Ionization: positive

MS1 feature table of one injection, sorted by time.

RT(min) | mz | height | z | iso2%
4.25 | 110.021 | 2.7e1 | - | -
4.25 | 154.996 | 1.1e1 | - | -
4.27 | 113.971 | 2.3e1 | - | -
4.30 | 158.001 | 2.4e1 | - | -
4.31 | 112.021 | 2.2e1 | - | -
4.32 | 619.152 | 2.8e1 | - | -
4.33 | 158.007 | 2.9e1 | - | -
4.34 | 130.969 | 6.6e1 | - | -
4.35 | 156.978 | 1.3e1 | - | -
4.37 | 339.084 | 3.0e1 | - | -
4.37 | 236.937 | 8.3e0 | - | -
4.40 | 197.080 | 7.8e1 | - | -
4.40 | 110.018 | 2.3e1 | - | -
4.41 | 755.174 | 3.2e1 | - | -
4.41 | 525.296 | 3.5e1 | - | -
4.42 | 785.176 | 3.8e1 | - | -
4.44 | 649.148 | 6.8e1 | - | -
4.46 | 566.198 | 1.7e1 | - | -
4.47 | 130.969 | 8.4e1 | - | -
4.48 | 581.185 | 1.6e1 | - | -
4.50 | 102.096 | 7.1e0 | - | -
4.52 | 801.220 | 6.9e1 | - | -
4.52 | 802.237 | 2.9e1 | - | -
4.52 | 169.990 | 1.4e1 | - | -
4.52 | 130.972 | 7.9e1 | - | -
4.54 | 159.966 | 1.7e1 | - | -
4.56 | 171.994 | 1.8e1 | - | -
4.57 | 100.508 | 1.1e1 | - | -
4.57 | 169.969 | 7.1e0 | - | -
4.58 | 141.961 | 4.7e1 | - | -
4.59 | 157.999 | 1.8e1 | - | -
4.59 | 129.033 | 5.3e0 | - | -
4.62 | 130.970 | 8.1e1 | - | -
4.62 | 113.970 | 3.1e1 | - | -
4.63 | 107.074 | 9.1e0 | - | -
4.64 | 489.237 | 1.6e1 | - | -
4.65 | 409.114 | 9.0e1 | - | -
4.65 | 169.981 | 1.5e1 | - | -
4.66 | 544.179 | 9.9e1 | - | -
4.67 | 156.966 | 1.1e1 | - | -
4.68 | 139.023 | 9.6e0 | - | -
4.69 | 202.966 | 1.2e1 | - | -
4.71 | 589.189 | 2.5e1 | - | -
4.72 | 111.023 | 8.3e1 | - | -
4.74 | 933.246 | 5.3e0 | - | -
4.74 | 154.987 | 2.4e1 | - | -
4.76 | 158.006 | 3.0e1 | - | -
4.76 | 149.957 | 1.0e1 | - | -
4.77 | 756.340 | 3.1e1 | - | -
4.77 | 145.946 | 1.0e1 | - | -
4.79 | 113.966 | 3.8e1 | - | -
4.80 | 130.971 | 7.7e1 | - | -
4.80 | 172.003 | 1.7e1 | - | -
4.80 | 111.982 | 1.0e1 | - | -
4.83 | 110.018 | 2.3e1 | - | -
4.85 | 112.009 | 1.9e1 | - | -
4.86 | 332.085 | 7.9e1 | - | -
4.86 | 177.060 | 4.0e1 | - | -
4.86 | 771.690 | 1.9e1 | - | -
4.86 | 742.761 | 1.3e1 | - | -
4.88 | 479.111 | 2.7e1 | - | -
4.88 | 776.800 | 1.6e1 | - | -
4.88 | 787.195 | 1.4e1 | - | -
4.89 | 797.677 | 6.2e1 | - | -
4.89 | 777.055 | 1.9e1 | - | -
4.89 | 415.053 | 1.1e1 | - | -
4.93 | 111.975 | 7.1e0 | - | -
4.94 | 463.128 | 3.4e1 | - | -
4.94 | 171.995 | 2.0e1 | - | -
4.94 | 102.012 | 1.2e1 | - | -
4.96 | 110.022 | 3.4e1 | - | -
4.96 | 579.129 | 1.5e1 | - | -
4.96 | 111.522 | 1.3e1 | - | -
4.96 | 155.008 | 1.0e1 | - | -
4.96 | 595.177 | 2.7e1 | - | -
4.97 | 114.974 | 1.6e1 | - | -
4.98 | 771.210 | 8.8e1 | - | -
4.98 | 690.193 | 6.1e0 | - | -
4.99 | 130.968 | 8.5e1 | - | -
4.99 | 154.990 | 2.5e1 | - | -
5.00 | 671.186 | 8.7e1 | - | -
5.01 | 577.163 | 4.5e1 | - | -
5.01 | 303.882 | 1.0e1 | - | -
5.01 | 159.977 | 1.5e1 | - | -
5.04 | 186.957 | 5.4e1 | - | -
5.04 | 741.195 | 1.5e1 | - | -
5.05 | 655.184 | 7.6e1 | - | -
5.05 | 156.973 | 1.9e1 | - | -
5.05 | 139.020 | 1.9e1 | - | -
5.05 | 139.984 | 8.1e0 | - | -
5.06 | 147.966 | 5.1e0 | - | -
5.07 | 169.983 | 1.5e1 | - | -
5.09 | 509.131 | 8.1e1 | - | -
5.09 | 579.191 | 2.4e1 | - | -
5.10 | 100.513 | 1.0e1 | - | -
5.12 | 130.967 | 6.3e1 | - | -
5.12 | 627.194 | 4.1e1 | - | -
5.13 | 141.967 | 5.1e1 | - | -
5.13 | 114.969 | 7.9e0 | - | -
5.14 | 112.020 | 2.9e1 | - | -
5.18 | 110.018 | 3.5e1 | - | -
5.18 | 111.021 | 8.0e1 | - | -
5.18 | 172.001 | 2.3e1 | - | -
5.19 | 130.971 | 9.9e1 | - | -
5.19 | 315.228 | 1.8e1 | - | -
5.23 | 130.015 | 1.3e1 | - | -
5.23 | 111.530 | 9.9e0 | - | -
5.23 | 123.045 | 1.5e1 | - | -
5.24 | 261.024 | 1.5e1 | - | -
5.26 | 113.968 | 3.8e1 | - | -
5.27 | 110.019 | 2.4e1 | - | -
5.28 | 841.119 | 5.7e0 | - | -
5.29 | 141.957 | 3.7e1 | - | -
5.30 | 988.296 | 9.0e1 | - | -
5.30 | 156.972 | 1.7e1 | - | -
5.31 | 522.234 | 4.4e1 | - | -
5.34 | 110.025 | 2.7e1 | - | -
5.34 | 159.961 | 1.2e1 | - | -
5.34 | 183.007 | 8.7e0 | - | -
5.35 | 191.145 | 6.1e1 | - | -
5.35 | 149.952 | 1.2e1 | - | -
5.37 | 186.961 | 8.0e1 | - | -
5.38 | 130.972 | 8.2e1 | - | -
5.39 | 128.957 | 4.2e1 | - | -
5.40 | 158.007 | 3.2e1 | - | -
5.40 | 143.962 | 1.4e1 | - | -
5.40 | 102.089 | 6.1e0 | - | -
5.42 | 520.238 | 4.2e1 | - | -
5.44 | 130.967 | 7.7e1 | - | -
5.45 | 236.953 | 1.4e1 | - | -
5.45 | 172.983 | 9.1e0 | - | -
5.45 | 139.988 | 6.1e0 | - | -
5.45 | 199.994 | 1.5e1 | - | -
5.46 | 685.182 | 1.4e1 | - | -
5.48 | 112.019 | 3.7e1 | - | -
5.49 | 158.008 | 3.2e1 | - | -
5.50 | 143.961 | 1.3e1 | - | -
5.50 | 741.242 | 1.3e1 | - | -
5.50 | 100.507 | 1.3e1 | - | -
5.51 | 775.240 | 1.3e1 | - | -
5.52 | 154.983 | 1.1e1 | - | -
5.53 | 653.226 | 1.0e1 | - | -
5.54 | 671.219 | 7.5e1 | - | -
5.54 | 747.249 | 2.0e1 | - | -
5.54 | 509.141 | 1.5e1 | - | -
5.56 | 110.023 | 3.4e1 | - | -
5.56 | 113.012 | 9.9e0 | - | -
5.56 | 186.960 | 7.3e1 | - | -
5.57 | 102.038 | 1.4e1 | - | -
5.58 | 100.510 | 1.3e1 | - | -
5.58 | 115.971 | 6.1e0 | - | -
5.61 | 115.967 | 8.3e0 | - | -
5.61 | 110.019 | 2.9e1 | - | -
5.63 | 660.211 | 4.0e1 | - | -
5.64 | 129.041 | 9.1e0 | - | -
5.65 | 112.018 | 3.9e1 | - | -
5.67 | 130.005 | 1.2e1 | - | -
5.67 | 111.516 | 6.9e0 | - | -
5.67 | 128.955 | 3.6e1 | - | -
5.67 | 154.989 | 1.9e1 | - | -
5.67 | 997.229 | 1.0e1 | - | -
5.69 | 139.038 | 1.0e1 | - | -
5.70 | 211.098 | 5.1e0 | - | -
5.71 | 158.002 | 4.5e1 | - | -
5.71 | 743.219 | 2.2e1 | - | -
5.71 | 114.977 | 1.2e1 | - | -
5.71 | 831.247 | 7.1e0 | - | -
5.72 | 141.961 | 5.3e1 | - | -
5.72 | 741.201 | 1.8e1 | - | -
5.72 | 742.179 | 1.7e1 | - | -
5.74 | 113.968 | 4.9e1 | - | -
5.75 | 102.510 | 1.0e1 | - | -
5.76 | 111.022 | 9.6e1 | - | -
5.76 | 153.981 | 9.8e0 | - | -
5.76 | 147.967 | 6.4e0 | - | -
5.77 | 128.956 | 3.7e1 | - | -
5.80 | 613.303 | 3.7e1 | - | -
5.80 | 110.021 | 3.2e1 | - | -
5.80 | 208.956 | 6.2e0 | - | -
5.81 | 581.156 | 1.0e1 | - | -
5.83 | 172.001 | 3.4e1 | - | -
5.83 | 182.991 | 2.2e1 | - | -
5.83 | 111.976 | 1.0e1 | - | -
5.84 | 149.961 | 1.6e1 | - | -
5.86 | 119.057 | 5.1e0 | - | -
5.87 | 141.965 | 5.6e1 | - | -
5.89 | 158.007 | 3.3e1 | - | -
5.89 | 831.249 | 2.8e1 | - | -
5.89 | 143.045 | 9.0e0 | - | -
5.89 | 115.968 | 6.3e0 | - | -
5.91 | 113.969 | 4.6e1 | - | -
5.92 | 689.202 | 2.7e1 | - | -
5.92 | 111.518 | 1.1e1 | - | -
5.94 | 102.029 | 9.1e0 | - | -
5.94 | 169.977 | 1.7e1 | - | -
5.97 | 687.195 | 2.3e1 | - | -
5.99 | 129.042 | 9.1e0 | - | -
6.00 | 493.167 | 7.1e0 | - | -
6.00 | 1478.125 | 5.1e0 | - | -
6.02 | 111.975 | 1.4e1 | - | -
6.03 | 199.989 | 1.1e1 | - | -
6.04 | 186.963 | 1.0e2 | - | -
6.04 | 182.978 | 2.1e1 | - | -
6.05 | 699.208 | 9.7e1 | - | -
6.05 | 111.522 | 1.4e1 | - | -
6.06 | 182.982 | 2.9e1 | - | -
6.08 | 114.976 | 7.1e0 | - | -
6.09 | 113.965 | 4.5e1 | - | -
6.10 | 112.520 | 1.1e1 | - | -
6.11 | 171.993 | 2.7e1 | - | -
6.12 | 199.999 | 1.1e1 | - | -
6.13 | 186.965 | 8.1e1 | - | -
6.14 | 143.962 | 1.3e1 | - | -
6.14 | 117.967 | 5.1e0 | - | -
6.14 | 631.139 | 5.1e0 | - | -
6.16 | 128.957 | 4.1e1 | - | -
6.19 | 186.959 | 8.7e1 | - | -
6.19 | 1705.187 | 8.1e0 | - | -
6.20 | 141.965 | 7.0e1 | - | -
6.20 | 171.994 | 2.6e1 | - | -
6.20 | 1461.997 | 1.2e1 | - | -
6.21 | 159.986 | 1.4e1 | - | -
6.22 | 102.087 | 5.1e0 | - | -
6.22 | 158.003 | 2.8e1 | - | -
6.22 | 100.511 | 2.0e1 | - | -
6.26 | 253.097 | 1.4e1 | - | -
6.28 | 289.204 | 8.9e1 | - | -
6.28 | 272.192 | 5.3e1 | - | -
6.28 | 112.018 | 4.9e1 | - | -
6.28 | 131.977 | 6.9e0 | - | -
6.29 | 253.179 | 1.6e1 | - | -
6.30 | 149.967 | 2.0e1 | - | -
6.31 | 430.126 | 3.4e1 | - | -
6.31 | 130.012 | 1.8e1 | - | -
6.32 | 113.969 | 4.1e1 | - | -
6.32 | 142.964 | 9.9e0 | - | -
6.36 | 186.963 | 7.9e1 | - | -
6.36 | 156.972 | 2.3e1 | - | -
6.38 | 111.979 | 9.4e0 | - | -
6.38 | 110.525 | 5.1e0 | - | -
6.40 | 141.962 | 5.5e1 | - | -
6.40 | 110.021 | 3.6e1 | - | -
6.41 | 817.209 | 1.3e1 | - | -
6.41 | 844.199 | 1.2e1 | - | -
6.43 | 102.024 | 1.3e1 | - | -
6.43 | 822.309 | 6.1e0 | - | -
6.44 | 153.966 | 9.3e0 | - | -
6.45 | 303.875 | 1.2e1 | - | -
6.46 | 113.019 | 1.0e1 | - | -
6.48 | 113.968 | 4.0e1 | - | -
6.48 | 159.965 | 2.4e1 | - | -
6.48 | 131.967 | 7.1e0 | - | -
6.49 | 143.969 | 1.8e1 | - | -
6.50 | 159.970 | 2.4e1 | - | -
6.51 | 155.002 | 1.6e1 | - | -
6.51 | 115.961 | 6.1e0 | - | -
6.52 | 111.980 | 1.8e1 | - | -
6.52 | 130.006 | 1.6e1 | - | -
6.53 | 112.018 | 5.5e1 | - | -
6.54 | 186.965 | 8.8e1 | - | -
6.54 | 112.966 | 1.3e1 | - | -
6.55 | 141.958 | 5.0e1 | - | -
6.55 | 128.958 | 4.2e1 | - | -
6.56 | 114.969 | 1.3e1 | - | -
6.56 | 112.518 | 1.0e1 | - | -
6.58 | 113.963 | 3.4e1 | - | -
6.58 | 100.511 | 2.0e1 | - | -
6.58 | 144.984 | 6.1e0 | - | -
6.59 | 110.023 | 4.1e1 | - | -
6.59 | 149.960 | 2.3e1 | - | -
6.59 | 165.988 | 7.1e0 | - | -
6.60 | 111.513 | 1.4e1 | - | -
6.60 | 172.990 | 1.3e1 | - | -
6.60 | 112.522 | 1.0e1 | - | -
6.62 | 800.273 | 1.6e1 | - | -
6.62 | 111.978 | 1.4e1 | - | -
6.62 | 130.019 | 9.4e0 | - | -
6.63 | 147.940 | 3.7e0 | - | -
6.64 | 113.967 | 4.1e1 | - | -
6.64 | 159.965 | 2.7e1 | - | -
6.64 | 113.022 | 1.2e1 | - | -
6.65 | 236.944 | 1.7e1 | - | -
6.65 | 169.978 | 1.7e1 | - | -
6.67 | 156.974 | 2.2e1 | - | -
6.70 | 139.034 | 1.3e1 | - | -
6.70 | 865.291 | 8.1e0 | - | -
6.71 | 143.034 | 7.1e0 | - | -
6.71 | 303.875 | 1.4e1 | - | -
6.71 | 100.504 | 1.4e1 | - | -
6.72 | 112.964 | 8.1e0 | - | -
6.73 | 172.974 | 1.1e1 | - | -
6.74 | 112.018 | 5.6e1 | - | -
6.74 | 101.509 | 6.1e0 | - | -
6.75 | 159.119 | 8.1e0 | - | -
6.75 | 144.991 | 7.1e0 | - | -
6.76 | 113.965 | 4.6e1 | - | -
6.76 | 139.027 | 1.5e1 | - | -
6.76 | 139.988 | 1.4e1 | - | -
6.76 | 141.967 | 5.0e1 | - | -
6.76 | 110.018 | 3.3e1 | - | -
6.77 | 186.957 | 1.0e2 | - | -
6.79 | 141.962 | 7.1e1 | - | -
6.80 | 128.955 | 4.8e1 | - | -
6.80 | 184.982 | 2.5e1 | - | -
6.82 | 159.966 | 2.3e1 | - | -
6.82 | 156.966 | 1.7e1 | - | -
6.84 | 129.045 | 1.0e1 | - | -
6.85 | 171.995 | 2.8e1 | - | -
6.85 | 126.959 | 8.1e0 | - | -
6.85 | 110.519 | 6.1e0 | - | -
6.86 | 159.955 | 1.4e1 | - | -
6.87 | 128.952 | 4.1e1 | - | -
6.87 | 188.976 | 5.1e0 | - | -
6.87 | 154.993 | 2.6e1 | - | -
6.87 | 236.941 | 1.4e1 | - | -
6.87 | 130.006 | 1.2e1 | - | -
6.87 | 111.523 | 1.2e1 | - | -
6.88 | 139.023 | 1.1e1 | - | -
6.89 | 169.996 | 1.8e1 | - | -
6.89 | 100.009 | 4.2e0 | - | -
6.90 | 145.930 | 7.8e0 | - | -
6.91 | 115.962 | 7.8e0 | - | -
6.93 | 110.021 | 4.2e1 | - | -
6.93 | 128.974 | 2.0e1 | - | -
6.93 | 258.894 | 1.4e1 | - | -
6.94 | 159.974 | 2.4e1 | - | -
6.94 | 113.007 | 5.1e0 | - | -
6.94 | 325.131 | 4.1e0 | - | -
6.95 | 113.967 | 4.4e1 | - | -
6.95 | 170.984 | 7.1e0 | - | -
6.95 | 275.905 | 6.1e0 | - | -
6.99 | 111.974 | 1.0e1 | - | -
6.99 | 165.987 | 7.1e0 | - | -
6.99 | 196.004 | 5.1e0 | - | -
7.00 | 202.944 | 6.1e0 | - | -
7.00 | 563.230 | 3.0e0 | - | -
7.01 | 139.029 | 1.8e1 | - | -
7.02 | 141.965 | 6.2e1 | - | -
7.03 | 114.972 | 9.1e0 | - | -
7.04 | 113.965 | 4.5e1 | - | -
7.04 | 839.294 | 1.7e1 | - | -
7.05 | 443.086 | 3.0e0 | - | -
7.07 | 112.516 | 1.0e1 | - | -
7.07 | 153.975 | 6.4e0 | - | -
7.08 | 141.962 | 5.7e1 | - | -
7.08 | 100.511 | 2.0e1 | - | -
7.09 | 131.975 | 1.0e1 | - | -
7.09 | 126.952 | 4.3e0 | - | -
7.09 | 528.175 | 1.4e1 | - | -
7.09 | 113.039 | 3.4e0 | - | -
7.11 | 130.021 | 7.1e0 | - | -
7.11 | 143.944 | 6.5e0 | - | -
7.11 | 100.000 | 2.5e0 | - | -
7.12 | 110.023 | 3.7e1 | - | -
7.13 | 128.954 | 3.8e1 | - | -
7.13 | 171.995 | 3.0e1 | - | -
7.14 | 112.016 | 5.4e1 | - | -
7.14 | 351.209 | 9.1e0 | - | -
7.15 | 199.987 | 1.3e1 | - | -
7.15 | 119.053 | 6.4e0 | - | -
7.17 | 100.507 | 1.8e1 | - | -
7.17 | 165.993 | 8.1e0 | - | -
7.18 | 188.966 | 7.1e0 | - | -
7.19 | 241.893 | 1.8e1 | - | -
7.20 | 111.984 | 1.8e1 | - | -
7.20 | 102.017 | 1.4e1 | - | -
7.21 | 110.020 | 4.3e1 | - | -
7.21 | 110.525 | 7.1e0 | - | -
7.22 | 156.964 | 2.0e1 | - | -
7.24 | 102.507 | 5.1e0 | - | -
7.25 | 112.018 | 5.8e1 | - | -
7.25 | 113.967 | 4.3e1 | - | -
7.26 | 141.967 | 5.6e1 | - | -
7.26 | 102.027 | 1.9e1 | - | -
7.26 | 140.991 | 1.1e1 | - | -
7.26 | 149.044 | 4.1e0 | - | -
7.26 | 158.008 | 3.8e1 | - | -
7.26 | 234.942 | 6.1e0 | - | -
7.27 | 184.986 | 3.1e1 | - | -
7.28 | 112.518 | 9.1e0 | - | -
7.31 | 124.959 | 5.2e0 | - | -
7.31 | 111.523 | 2.8e1 | - | -
7.31 | 100.008 | 1.1e1 | - | -
7.34 | 130.966 | 8.6e1 | - | -
7.34 | 111.984 | 1.6e1 | - | -
7.34 | 131.975 | 8.7e0 | - | -
7.35 | 110.022 | 4.3e1 | - | -
7.35 | 156.972 | 2.7e1 | - | -
7.36 | 114.976 | 9.6e0 | - | -
7.36 | 102.043 | 6.1e0 | - | -
7.37 | 153.975 | 8.9e0 | - | -
7.37 | 112.514 | 7.1e0 | - | -
7.37 | 170.981 | 5.1e0 | - | -
7.37 | 100.510 | 2.7e1 | - | -
7.37 | 172.965 | 8.1e0 | - | -
7.37 | 129.036 | 7.1e0 | - | -
7.37 | 155.994 | 4.1e0 | - | -
7.39 | 128.966 | 3.0e1 | - | -
7.41 | 139.028 | 1.5e1 | - | -
7.43 | 154.992 | 2.9e1 | - | -
